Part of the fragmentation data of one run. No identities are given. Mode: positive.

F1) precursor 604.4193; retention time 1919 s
[91.0479,10]
[117.0894,31]
[131.0729,13]
[133.0844,100]
[134.0862,14]
[177.1065,14]
[265.1536,15]
[291.2162,11]
[309.1883,12]
[313.3041,31]
[335.2462,15]
[353.2105,16]
[357.3250,23]
[397.2222,15]

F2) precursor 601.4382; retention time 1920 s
[91.0510,10]
[117.0917,23]
[133.0845,100]
[265.1624,17]
[269.2823,10]
[283.1745,11]
[309.1902,24]
[313.3069,47]
[314.3134,11]
[353.2154,23]
[357.3352,33]
[397.2482,17]
[472.2878,10]
[591.3543,12]

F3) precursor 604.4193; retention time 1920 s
[91.0523,18]
[111.1143,14]
[117.0897,28]
[133.0853,100]
[265.1633,16]
[267.1591,12]
[291.2321,21]
[309.1877,23]
[313.3089,36]
[335.2595,23]
[353.2157,16]
[357.3352,30]
[397.2467,15]
[604.4186,72]

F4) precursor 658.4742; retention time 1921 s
[95.0827,29]
[109.0977,32]
[111.1142,42]
[117.0907,45]
[133.0856,100]
[309.1857,39]
[339.3246,68]
[383.3517,46]
[384.3557,26]
[524.8237,29]
[525.3202,27]
[649.9525,44]
[650.4494,41]
[658.4827,53]

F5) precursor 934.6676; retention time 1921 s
[103.0344,100]
[104.0391,20]
[298.7945,45]
[310.0774,18]
[331.2388,18]
[401.3435,20]
[407.3351,20]
[431.4142,28]
[578.6693,20]
[589.3714,19]
[668.6359,21]
[906.4647,21]
[919.6613,20]
[921.5106,21]

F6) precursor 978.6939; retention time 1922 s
[103.0360,100]
[133.0829,13]
[262.1863,10]
[296.2545,10]
[344.2061,9]
[349.2372,12]
[358.3297,10]
[378.1844,10]
[418.1680,10]
[586.9633,10]
[636.3812,11]
[771.9666,11]
[953.5807,10]
[978.6898,72]

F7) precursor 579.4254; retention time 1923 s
[89.0542,13]
[117.0903,20]
[133.0836,100]
[265.1666,20]
[283.1765,13]
[309.1903,26]
[313.3094,65]
[353.2168,26]
[357.3320,36]
[358.3391,13]
[397.2392,21]
[441.2701,14]
[450.2716,15]
[547.3346,14]

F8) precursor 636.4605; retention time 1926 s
[95.0814,30]
[97.0978,31]
[109.1003,39]
[111.1152,30]
[117.0886,45]
[133.0864,100]
[265.1655,32]
[309.1873,25]
[339.3206,45]
[353.2173,41]
[383.3478,43]
[397.2334,33]
[627.9410,31]
[636.4526,28]

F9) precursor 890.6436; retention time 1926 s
[103.0327,100]
[104.0407,55]
[129.0879,28]
[133.0887,30]
[242.7419,27]
[261.2308,36]
[288.1498,29]
[303.2034,36]
[313.2981,27]
[403.4297,36]
[453.3675,31]
[615.3789,31]
[659.4483,29]
[875.6382,30]

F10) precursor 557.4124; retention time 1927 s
[117.0907,31]
[133.0855,56]
[283.1731,15]
[291.2361,19]
[309.1894,25]
[313.3103,53]
[353.2203,18]
[357.3345,30]
[397.2389,15]
[459.2733,14]
[503.3083,17]
[547.3329,22]
[554.5425,91]
[555.5507,100]

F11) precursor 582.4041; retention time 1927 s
[117.0906,15]
[130.0406,17]
[133.0852,100]
[134.0858,14]
[177.1121,23]
[283.2541,13]
[309.1843,30]
[313.3128,48]
[314.3159,24]
[327.2057,13]
[353.2165,22]
[357.3365,33]
[371.2268,14]
[397.2334,16]

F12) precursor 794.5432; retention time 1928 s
[91.0540,3]
[119.0512,2]
[121.0610,4]
[123.0735,2]
[247.1983,3]
[261.2202,2]
[291.2262,9]
[335.2512,3]
[399.2382,2]
[405.2718,2]
[415.2401,2]
[525.3740,8]
[526.3707,2]
[794.5405,100]

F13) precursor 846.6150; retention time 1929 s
[103.0403,37]
[104.0375,14]
[277.7194,10]
[279.1431,9]
[419.5059,9]
[455.2460,9]
[471.1022,22]
[472.0987,9]
[473.0931,10]
[648.4135,8]
[829.5928,13]
[830.5653,37]
[831.5900,11]
[846.6148,100]

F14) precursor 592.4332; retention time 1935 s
[95.0842,31]
[97.0979,37]
[109.1066,52]
[111.1249,26]
[133.0836,100]
[265.1636,43]
[283.1712,39]
[309.1920,59]
[339.3243,52]
[353.2179,32]
[383.3542,54]
[397.2405,39]
[441.2726,29]
[450.2893,26]

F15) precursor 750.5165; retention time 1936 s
[91.0519,2]
[121.0624,3]
[177.0880,1]
[269.1646,1]
[283.2627,2]
[291.2264,3]
[331.2677,2]
[335.2509,4]
[355.2137,3]
[481.3474,4]
[482.3560,2]
[539.3947,1]
[747.5504,2]
[750.5111,100]

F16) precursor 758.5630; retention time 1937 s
[103.0383,14]
[291.2166,5]
[307.2291,3]
[323.1776,3]
[350.7608,4]
[357.3381,7]
[505.3542,3]
[620.4200,5]
[741.5289,11]
[742.5432,9]
[755.4626,7]
[755.6087,4]
[756.4902,10]
[758.5599,100]

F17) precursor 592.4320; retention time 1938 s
[95.0813,22]
[97.0966,29]
[109.1008,32]
[111.1166,29]
[117.0886,26]
[133.0850,100]
[265.1581,25]
[309.1884,31]
[327.2005,24]
[339.3283,41]
[353.2134,23]
[383.3479,45]
[397.2451,21]
[450.2741,26]

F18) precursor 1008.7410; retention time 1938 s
[103.0708,1]
[111.1182,1]
[117.0871,3]
[131.0696,1]
[133.0855,8]
[134.0902,2]
[177.1199,1]
[313.3072,1]
[357.3478,1]
[441.2531,1]
[991.6958,4]
[992.7207,4]
[993.7174,1]
[1008.7345,100]

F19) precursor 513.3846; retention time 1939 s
[98.0938,20]
[133.0834,100]
[265.1634,19]
[313.3087,31]
[327.1961,19]
[357.3338,26]
[371.2232,17]
[390.2796,19]
[397.2485,24]
[426.2657,18]
[459.2723,24]
[471.0999,30]
[486.2692,36]
[503.3086,34]

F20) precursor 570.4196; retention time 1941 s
[109.0973,33]
[111.1133,30]
[133.0842,100]
[265.1604,29]
[309.1926,25]
[327.2000,30]
[339.3256,41]
[353.2131,36]
[371.2269,39]
[383.3480,24]
[397.2436,41]
[459.2706,27]
[503.3106,24]
[547.3248,39]

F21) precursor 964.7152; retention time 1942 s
[103.0697,4]
[117.1164,2]
[133.0867,18]
[310.1948,3]
[353.2042,2]
[357.3347,7]
[636.5486,3]
[879.9052,2]
[947.6792,8]
[947.9778,2]
[948.6886,29]
[949.6802,14]
[960.2753,3]
[964.7122,100]

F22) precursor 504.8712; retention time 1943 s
[96.0832,22]
[107.0787,24]
[110.0626,20]
[116.0437,24]
[133.0868,22]
[149.1013,27]
[311.2085,24]
[324.2859,26]
[348.1291,20]
[364.2939,20]
[388.2894,20]
[463.3056,23]
[469.3841,27]
[503.3552,100]

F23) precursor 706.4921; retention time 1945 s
[91.0499,5]
[121.0708,3]
[287.2390,2]
[291.2267,11]
[293.1727,3]
[311.1847,14]
[312.1829,3]
[331.2643,4]
[332.2665,2]
[335.2592,2]
[437.3247,5]
[438.3290,3]
[495.3662,2]
[706.4843,100]

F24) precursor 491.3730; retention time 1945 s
[103.0332,84]
[107.0821,34]
[133.0826,100]
[264.0690,39]
[283.1760,42]
[309.1969,41]
[313.2953,47]
[327.2259,32]
[353.2083,70]
[357.3394,62]
[362.2112,37]
[441.2785,32]
[459.2891,69]
[489.3206,34]

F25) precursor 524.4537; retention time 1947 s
[133.0943,3]
[285.2791,12]
[286.2794,3]
[298.3403,6]
[327.2032,5]
[329.3182,5]
[503.3005,3]
[507.4174,11]
[522.5915,100]

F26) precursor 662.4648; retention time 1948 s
[91.0504,13]
[107.0780,4]
[119.0483,3]
[121.0672,5]
[305.2505,5]
[311.1844,6]
[312.1845,6]
[314.1017,7]
[325.2082,4]
[335.2601,10]
[393.3028,3]
[451.3451,5]
[659.5026,4]
[662.4638,100]

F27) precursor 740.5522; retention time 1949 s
[103.0356,26]
[133.0828,7]
[303.2105,5]
[309.2712,41]
[311.2871,6]
[339.3156,6]
[411.3612,5]
[562.5239,8]
[723.5147,26]
[724.5364,20]
[725.5389,10]
[737.5251,6]
[738.5306,14]
[740.5465,100]

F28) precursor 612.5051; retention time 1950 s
[117.0829,3]
[131.1037,1]
[279.1661,1]
[301.2714,20]
[302.2771,3]
[345.3059,1]
[371.2239,2]
[389.3137,2]
[407.3333,4]
[415.2660,1]
[447.3729,2]
[448.3685,2]
[505.4013,1]
[612.5024,100]

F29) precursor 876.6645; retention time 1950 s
[118.0920,4]
[133.0842,3]
[171.1772,3]
[308.2402,4]
[319.2177,4]
[358.3347,3]
[471.1042,100]
[472.1049,26]
[473.1100,14]
[579.8965,4]
[860.6346,17]
[861.6339,15]
[862.6232,7]

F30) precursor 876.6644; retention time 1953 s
[116.0468,6]
[314.3134,11]
[333.3561,5]
[358.3227,7]
[471.1057,100]
[472.0984,11]
[473.1038,10]
[490.4202,5]
[853.6953,5]
[859.6349,5]
[860.6324,45]
[860.9142,6]
[861.6392,40]
[862.6613,11]

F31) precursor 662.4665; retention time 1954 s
[91.0562,5]
[105.0707,3]
[121.0697,4]
[131.0828,3]
[267.1581,7]
[287.2321,4]
[291.2255,6]
[293.1785,5]
[311.1813,7]
[325.1988,9]
[335.2552,9]
[393.3024,5]
[451.3386,4]
[662.4611,100]

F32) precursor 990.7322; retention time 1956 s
[111.1278,3]
[112.1176,3]
[117.0901,6]
[133.0827,13]
[134.0889,3]
[316.2103,3]
[383.3604,4]
[582.2848,7]
[900.1904,3]
[907.8340,3]
[973.6833,8]
[974.6920,9]
[975.7012,3]
[990.7226,100]

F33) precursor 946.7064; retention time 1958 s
[97.0981,39]
[111.1378,24]
[123.1175,23]
[133.0718,38]
[213.1770,30]
[289.2201,28]
[398.2328,29]
[485.3030,41]
[525.3304,25]
[574.3778,25]
[919.5719,25]
[930.6709,100]
[931.6724,75]
[946.6979,79]

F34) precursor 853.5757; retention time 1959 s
[99.0752,38]
[283.2411,36]
[285.2702,37]
[331.2084,37]
[352.7367,44]
[370.7840,38]
[425.3187,35]
[542.3650,36]
[596.3312,37]
[625.4230,35]
[666.7095,35]
[721.4738,47]
[804.9050,46]
[853.5720,100]

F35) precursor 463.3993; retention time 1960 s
[103.0677,56]
[105.0659,56]
[107.0783,64]
[111.0392,74]
[111.1213,68]
[125.0830,67]
[139.0769,68]
[155.0926,61]
[387.3437,80]
[421.2428,56]
[427.3513,62]
[447.3795,61]
[448.3966,100]
[449.3888,79]

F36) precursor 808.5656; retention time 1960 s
[97.0604,55]
[107.0810,100]
[131.0739,63]
[273.1870,62]
[299.0555,69]
[309.1942,90]
[328.7377,69]
[351.3046,63]
[356.7773,55]
[396.8080,74]
[483.3777,59]
[532.0873,56]
[637.3922,59]
[794.6295,62]

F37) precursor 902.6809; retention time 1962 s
[87.1147,48]
[131.0728,61]
[133.0783,53]
[177.8552,50]
[296.1780,52]
[297.2957,67]
[339.3196,94]
[340.3302,45]
[433.9556,51]
[447.2815,50]
[507.4209,62]
[886.6542,78]
[887.6717,100]
[888.6544,100]

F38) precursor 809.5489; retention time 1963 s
[91.0525,7]
[115.0895,6]
[270.7101,10]
[271.2474,5]
[272.1850,5]
[273.1878,6]
[276.2058,5]
[299.7097,7]
[349.2673,8]
[370.2219,5]
[523.3665,6]
[793.6220,6]
[794.6523,5]
[809.5464,100]

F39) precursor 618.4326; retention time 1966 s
[91.0489,11]
[95.0801,11]
[105.0647,11]
[117.1022,8]
[121.0945,7]
[141.1166,6]
[173.1020,6]
[291.2324,93]
[292.2377,24]
[293.1885,7]
[332.2498,6]
[350.2882,11]
[603.4144,6]
[618.4363,100]

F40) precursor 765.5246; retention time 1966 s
[91.0521,3]
[107.0827,3]
[261.2253,2]
[293.1836,2]
[299.7670,2]
[311.1936,4]
[353.2256,2]
[355.2135,2]
[413.2623,2]
[495.3842,2]
[749.5132,2]
[762.5545,3]
[763.5508,4]
[765.5137,100]

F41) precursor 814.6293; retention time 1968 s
[117.0848,4]
[123.1109,3]
[331.2363,5]
[339.3214,6]
[349.2476,3]
[383.3484,3]
[406.3545,3]
[407.2966,3]
[444.8278,3]
[797.5965,26]
[798.5940,33]
[799.5965,11]
[800.6111,5]
[814.6209,100]

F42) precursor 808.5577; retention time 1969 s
[91.0536,8]
[145.0596,8]
[261.2753,8]
[307.2570,8]
[311.3300,11]
[335.2522,10]
[355.2131,9]
[356.2156,17]
[369.3718,10]
[713.4608,21]
[730.5157,14]
[764.4780,13]
[802.9729,9]
[808.5588,100]

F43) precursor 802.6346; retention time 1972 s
[97.1069,6]
[107.1036,9]
[116.1051,7]
[257.2396,7]
[301.2698,12]
[313.7357,8]
[336.3244,7]
[380.2894,7]
[442.4012,6]
[572.4065,6]
[596.0421,9]
[739.5604,7]
[772.5853,8]
[802.6271,100]

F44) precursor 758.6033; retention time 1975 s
[129.0956,2]
[299.7219,2]
[301.2726,4]
[306.7286,4]
[325.2252,2]
[372.7672,2]
[462.3623,2]
[465.3570,2]
[541.4047,2]
[629.4374,2]
[725.4858,2]
[755.5933,3]
[756.5978,4]
[758.5955,100]

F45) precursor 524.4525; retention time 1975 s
[283.1734,7]
[298.3359,9]
[299.2981,8]
[301.2704,30]
[302.2724,8]
[327.1985,20]
[339.2332,15]
[359.3098,9]
[426.4015,6]
[507.4198,31]
[508.4211,8]
[522.6005,100]
[522.7856,9]
[524.4589,72]

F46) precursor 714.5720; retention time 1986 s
[91.0541,1]
[97.0915,2]
[105.0683,1]
[109.0761,1]
[117.0834,1]
[301.2738,5]
[302.2657,2]
[307.1728,1]
[316.2766,1]
[345.3081,1]
[451.3718,2]
[491.3870,1]
[712.7499,1]
[714.5692,100]

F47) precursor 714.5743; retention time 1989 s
[257.2348,1]
[281.1838,1]
[301.2775,5]
[302.2756,1]
[323.2057,1]
[345.2996,1]
[433.3705,1]
[451.3560,2]
[452.3649,1]
[491.3911,2]
[714.5685,100]

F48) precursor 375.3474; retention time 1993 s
[97.0947,57]
[103.0733,71]
[105.0683,41]
[209.8643,30]
[271.2613,61]
[287.2402,83]
[304.2233,48]
[313.8057,14]
[316.2154,48]
[373.3208,14]
[375.3429,100]

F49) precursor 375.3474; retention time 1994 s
[108.0661,54]
[111.1106,51]
[116.9729,55]
[120.0745,66]
[134.0276,46]
[206.1874,12]
[264.1435,51]
[271.2528,35]
[290.8272,14]
[355.9769,14]
[373.2277,100]

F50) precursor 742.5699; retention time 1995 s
[309.2812,7]
[311.2975,100]
[311.8016,4]
[312.3011,19]
[313.3126,4]
[355.3275,4]
[725.5305,24]
[726.5449,12]
[727.5652,6]
[740.5540,6]
[742.5667,73]

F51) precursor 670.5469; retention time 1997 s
[117.1075,1]
[130.0324,1]
[133.0875,2]
[301.2752,14]
[302.2759,3]
[395.2548,2]
[407.3323,3]
[408.3358,1]
[447.3634,2]
[448.3560,2]
[465.3639,2]
[563.3826,1]
[667.5695,1]
[670.5436,100]

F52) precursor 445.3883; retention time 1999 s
[130.1544,23]
[160.0900,17]
[285.1652,30]
[291.2057,28]
[295.2308,38]
[299.1310,28]
[301.2118,20]
[315.1688,32]
[357.2858,26]
[411.3647,22]
[427.3459,34]
[429.3629,28]
[431.3727,23]
[443.3354,100]

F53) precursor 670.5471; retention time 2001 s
[100.0783,1]
[117.0950,1]
[133.0843,1]
[279.1767,2]
[301.2708,17]
[302.2731,4]
[390.3347,1]
[394.7971,1]
[407.3407,4]
[408.3365,1]
[447.2924,1]
[465.3599,1]
[653.5906,1]
[670.5434,100]

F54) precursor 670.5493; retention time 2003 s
[117.0948,1]
[301.2711,15]
[302.2791,2]
[407.3361,2]
[408.3490,1]
[415.2549,1]
[447.3680,3]
[448.3650,2]
[459.2835,1]
[465.3953,1]
[523.4280,1]
[653.4963,1]
[667.2018,1]
[670.5460,100]

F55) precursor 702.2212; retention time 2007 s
[266.9976,19]
[285.0146,30]
[297.0779,23]
[299.0612,40]
[355.0714,58]
[359.0207,30]
[371.0987,100]
[372.0969,43]
[373.0987,22]
[429.0858,51]
[430.0847,27]
[445.1152,65]
[447.1094,20]
[700.5661,26]

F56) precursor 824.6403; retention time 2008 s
[102.9873,23]
[113.0548,18]
[133.0809,13]
[255.2329,53]
[256.2054,17]
[283.2664,41]
[292.9807,12]
[307.2599,11]
[309.2894,13]
[450.3092,13]
[547.4204,15]
[555.4016,12]
[651.5146,26]
[824.6422,100]

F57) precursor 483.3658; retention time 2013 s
[283.1734,4]
[285.2928,1]
[295.1978,1]
[315.2852,5]
[316.2920,3]
[329.3224,1]
[432.4090,1]
[441.1308,1]
[442.3260,1]
[464.4026,1]
[478.5551,1]
[480.7008,1]
[481.3585,5]
[483.3651,100]

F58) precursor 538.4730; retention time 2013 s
[91.0479,12]
[97.0947,13]
[283.2591,14]
[285.2747,28]
[329.2990,100]
[330.3153,12]
[387.3429,33]
[438.4299,11]
[472.7615,11]
[489.8145,12]
[521.4377,17]
[522.4465,15]
[536.3686,12]
[536.6087,44]

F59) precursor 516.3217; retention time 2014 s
[98.0939,9]
[105.0602,6]
[279.1738,3]
[390.2715,8]
[392.2938,55]
[393.2990,14]
[394.2993,4]
[473.0909,4]
[476.1319,4]
[478.3248,4]
[480.3472,36]
[481.3517,13]
[514.3087,20]
[516.3247,100]

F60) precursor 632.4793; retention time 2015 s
[611.9102,1]
[617.4138,3]
[629.5242,2]
[630.4844,3]
[630.9326,2]
[632.4752,100]

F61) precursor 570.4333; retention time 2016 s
[91.0475,52]
[163.0767,63]
[327.1992,24]
[329.2979,19]
[330.2969,27]
[339.6982,18]
[357.1935,23]
[371.2249,72]
[407.3006,21]
[435.3673,46]
[436.3778,24]
[551.4484,51]
[553.4475,26]
[570.4345,100]

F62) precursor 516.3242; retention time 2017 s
[111.0387,9]
[130.1700,8]
[282.1007,9]
[288.0620,9]
[345.1609,8]
[351.9942,9]
[367.0360,8]
[392.2892,48]
[473.0948,11]
[480.3529,27]
[513.4015,20]
[514.3090,38]
[514.4380,15]
[516.3245,100]

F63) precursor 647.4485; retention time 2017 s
[105.0613,3]
[117.0884,3]
[319.2706,3]
[364.3301,3]
[393.2281,3]
[432.3073,3]
[505.3182,4]
[518.3477,3]
[521.3046,3]
[565.3754,3]
[586.4815,3]
[644.4102,3]
[645.4720,10]
[647.4450,100]

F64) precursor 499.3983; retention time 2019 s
[101.0612,2]
[102.1232,10]
[122.0508,2]
[269.2402,2]
[284.1563,2]
[291.2357,3]
[370.2009,2]
[424.8726,3]
[442.1703,2]
[459.2818,2]
[480.0957,3]
[497.4128,7]
[497.5484,6]
[499.3963,100]

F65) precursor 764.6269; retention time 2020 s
[255.2300,15]
[283.2602,66]
[284.2820,13]
[297.1794,7]
[301.0585,8]
[309.2741,7]
[323.2118,7]
[355.0714,7]
[371.1079,9]
[389.2555,8]
[761.5427,14]
[762.1835,8]
[762.5690,26]
[764.6196,100]

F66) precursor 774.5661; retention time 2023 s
[133.0856,12]
[262.2001,9]
[270.7018,14]
[292.7226,10]
[314.7347,26]
[316.2032,10]
[335.2659,9]
[336.7407,16]
[358.7646,9]
[367.2706,12]
[380.7596,9]
[411.3773,9]
[459.3223,8]
[774.5701,100]

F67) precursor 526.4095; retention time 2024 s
[91.0498,100]
[163.0779,70]
[164.0778,36]
[285.2780,36]
[295.1444,55]
[313.3843,34]
[327.2067,46]
[383.2759,59]
[391.3363,46]
[419.2520,42]
[509.3945,50]
[510.3922,41]
[523.6132,49]
[524.5797,74]

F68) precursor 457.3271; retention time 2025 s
[102.1185,12]
[120.0803,7]
[136.1062,4]
[354.3292,6]
[359.3593,6]
[371.3002,4]
[373.1621,5]
[424.2516,7]
[426.3046,4]
[436.3850,4]
[440.4126,4]
[454.9717,4]
[455.1982,5]
[455.3707,100]

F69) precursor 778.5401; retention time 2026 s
[109.0963,28]
[115.0830,25]
[255.2300,100]
[256.2317,37]
[279.2110,25]
[287.6954,26]
[291.2370,26]
[306.1114,27]
[317.3439,24]
[341.3380,24]
[423.3305,28]
[482.4672,24]
[621.4216,43]
[654.3769,22]

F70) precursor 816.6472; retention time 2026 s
[117.0936,49]
[121.1019,45]
[291.2333,79]
[307.1511,46]
[332.2360,49]
[336.3258,45]
[357.7714,50]
[389.2575,100]
[497.4237,45]
[503.3238,65]
[514.5530,47]
[584.3871,52]
[621.4015,49]
[648.4181,49]

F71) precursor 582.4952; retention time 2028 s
[133.0816,3]
[254.2428,2]
[283.2576,4]
[301.2737,69]
[302.2780,16]
[319.2827,3]
[359.3177,15]
[371.2260,3]
[377.3131,2]
[565.4637,2]
[582.4957,100]

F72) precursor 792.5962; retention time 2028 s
[91.0523,7]
[130.1580,100]
[131.0654,6]
[131.1590,26]
[333.1882,6]
[371.1467,6]
[416.2840,7]
[439.1847,7]
[457.4088,7]
[477.3218,9]
[566.8375,9]
[630.3320,7]
[743.1598,6]
[792.5937,6]

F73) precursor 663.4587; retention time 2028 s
[327.0737,32]
[328.0858,8]
[383.1373,31]
[384.1548,8]
[425.3363,6]
[439.2005,38]
[440.2281,10]
[495.2785,7]
[496.2741,6]
[551.3289,13]
[607.3919,46]
[608.3855,12]
[661.4967,13]
[663.4629,100]

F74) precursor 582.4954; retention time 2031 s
[111.1131,2]
[117.0905,3]
[257.2469,2]
[301.2703,68]
[302.2747,15]
[319.2853,3]
[359.3122,12]
[360.3177,5]
[417.3482,3]
[435.3727,2]
[582.4927,100]

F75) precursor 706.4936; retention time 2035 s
[327.0781,6]
[383.1343,22]
[384.1442,5]
[439.2001,45]
[440.2076,10]
[495.2679,37]
[496.2670,11]
[551.3231,4]
[607.3900,17]
[608.4031,8]
[663.4502,100]
[664.4559,49]
[665.4626,8]
[706.5042,3]

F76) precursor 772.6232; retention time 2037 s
[110.0657,8]
[121.0643,5]
[291.2172,5]
[301.2654,8]
[309.1982,5]
[321.7402,7]
[322.2462,5]
[389.3253,4]
[607.3846,5]
[663.4517,4]
[664.4355,7]
[705.4899,5]
[765.8449,10]
[772.6128,100]

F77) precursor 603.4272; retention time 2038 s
[113.0956,4]
[307.2630,3]
[317.1439,3]
[319.1319,3]
[321.2190,4]
[360.2108,3]
[415.2588,8]
[490.2958,3]
[516.8497,3]
[582.5256,3]
[600.4592,6]
[601.4586,10]
[601.5967,4]
[603.4280,100]

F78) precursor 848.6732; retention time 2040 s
[131.1565,26]
[186.2228,100]
[187.2135,36]
[295.6823,41]
[310.1859,25]
[371.2303,27]
[388.2298,29]
[496.2786,28]
[536.8822,31]
[594.2103,21]
[594.3898,35]
[675.4620,37]
[791.5474,20]
[818.7345,19]

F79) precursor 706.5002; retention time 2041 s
[327.0824,6]
[383.1411,25]
[384.1420,5]
[439.2001,49]
[440.2068,11]
[495.2653,32]
[496.2692,10]
[497.2705,3]
[607.3889,14]
[608.3935,7]
[663.4522,100]
[664.4534,44]
[665.4602,11]

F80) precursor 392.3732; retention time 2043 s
[129.0853,15]
[131.1033,47]
[234.8813,32]
[255.2038,20]
[278.0274,25]
[280.0961,26]
[285.2762,100]
[304.2823,28]
[329.0754,23]
[343.3116,54]
[348.0042,18]
[375.3511,36]
[376.3733,18]
[390.0006,16]

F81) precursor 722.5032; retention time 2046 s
[327.0771,13]
[383.1405,29]
[384.1437,11]
[439.2029,54]
[440.2043,8]
[495.2636,50]
[496.2704,11]
[607.3898,19]
[608.3945,10]
[663.4480,100]
[664.4549,48]
[665.4572,12]
[685.4354,46]
[722.5068,8]

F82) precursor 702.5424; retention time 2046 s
[327.0789,4]
[383.1389,16]
[439.1993,53]
[495.2619,31]
[540.4547,10]
[551.3246,5]
[559.3893,10]
[607.3888,22]
[663.4531,100]
[664.4621,5]
[685.5182,7]
[686.5247,4]
[700.5479,7]
[702.5447,27]

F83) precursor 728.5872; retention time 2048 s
[301.2708,9]
[685.4355,100]
[686.4343,54]
[687.4359,13]
[688.4534,4]
[712.5729,3]
[726.4657,14]
[728.5863,66]

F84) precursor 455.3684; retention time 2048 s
[272.2499,2]
[323.0604,2]
[354.2129,1]
[370.3546,3]
[371.1577,2]
[375.0898,1]
[377.1867,3]
[412.5064,1]
[413.2669,1]
[439.3371,1]
[450.9415,1]
[452.7704,1]
[453.3523,26]
[455.3699,100]

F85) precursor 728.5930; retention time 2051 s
[98.0520,4]
[117.0940,4]
[301.2731,13]
[322.2459,4]
[338.3326,4]
[479.3792,4]
[482.3357,5]
[621.3934,4]
[685.4308,38]
[686.4392,35]
[687.4225,6]
[688.4158,4]
[726.4802,7]
[728.5870,100]

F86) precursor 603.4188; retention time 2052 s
[66.9813,5]
[102.1215,5]
[107.0837,6]
[296.9297,5]
[324.2805,6]
[415.2649,5]
[525.2324,5]
[564.0101,3]
[583.4752,7]
[596.9263,4]
[600.6187,3]
[600.7797,3]
[601.4578,11]
[603.4267,100]

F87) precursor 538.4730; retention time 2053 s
[131.1421,10]
[283.2722,9]
[291.3260,9]
[315.2839,69]
[316.2885,12]
[327.1770,12]
[329.1931,8]
[333.3129,12]
[373.3279,11]
[396.2822,9]
[397.2514,10]
[521.4255,10]
[522.3309,9]
[538.4703,100]

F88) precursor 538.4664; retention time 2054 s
[131.0977,12]
[257.2582,6]
[282.0837,5]
[299.2931,8]
[314.1902,5]
[315.2902,94]
[316.2859,12]
[317.2933,7]
[331.3166,5]
[373.3226,9]
[374.3286,10]
[397.2552,5]
[536.6107,7]
[538.4633,100]

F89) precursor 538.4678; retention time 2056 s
[131.1065,9]
[257.2456,4]
[258.2559,3]
[282.2760,3]
[285.2719,7]
[315.2911,100]
[316.2866,13]
[317.2879,7]
[373.3324,15]
[536.6211,10]
[538.4662,82]

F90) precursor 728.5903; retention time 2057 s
[117.0890,3]
[301.2778,4]
[309.2314,2]
[406.2438,2]
[407.3346,3]
[427.2551,2]
[447.3671,3]
[657.4139,2]
[685.4347,14]
[686.4381,9]
[687.4531,2]
[711.5552,2]
[726.5282,5]
[728.5872,100]

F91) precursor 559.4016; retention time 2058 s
[109.0231,1]
[291.1593,1]
[306.3781,2]
[346.7334,2]
[398.2259,1]
[399.2629,2]
[412.3425,2]
[449.3455,1]
[462.7086,1]
[475.2944,1]
[495.1249,1]
[543.6638,1]
[557.4404,6]
[559.3978,100]

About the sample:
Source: Bacteria (unidentified marine isolate)
Mass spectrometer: micrOTOF-Q II
Study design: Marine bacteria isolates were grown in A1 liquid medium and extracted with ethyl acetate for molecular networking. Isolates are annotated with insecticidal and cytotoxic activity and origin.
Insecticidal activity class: C
Extract: ethyl acetate
Medium: A1 liquid medium
Material: bacterial culture extract
Method: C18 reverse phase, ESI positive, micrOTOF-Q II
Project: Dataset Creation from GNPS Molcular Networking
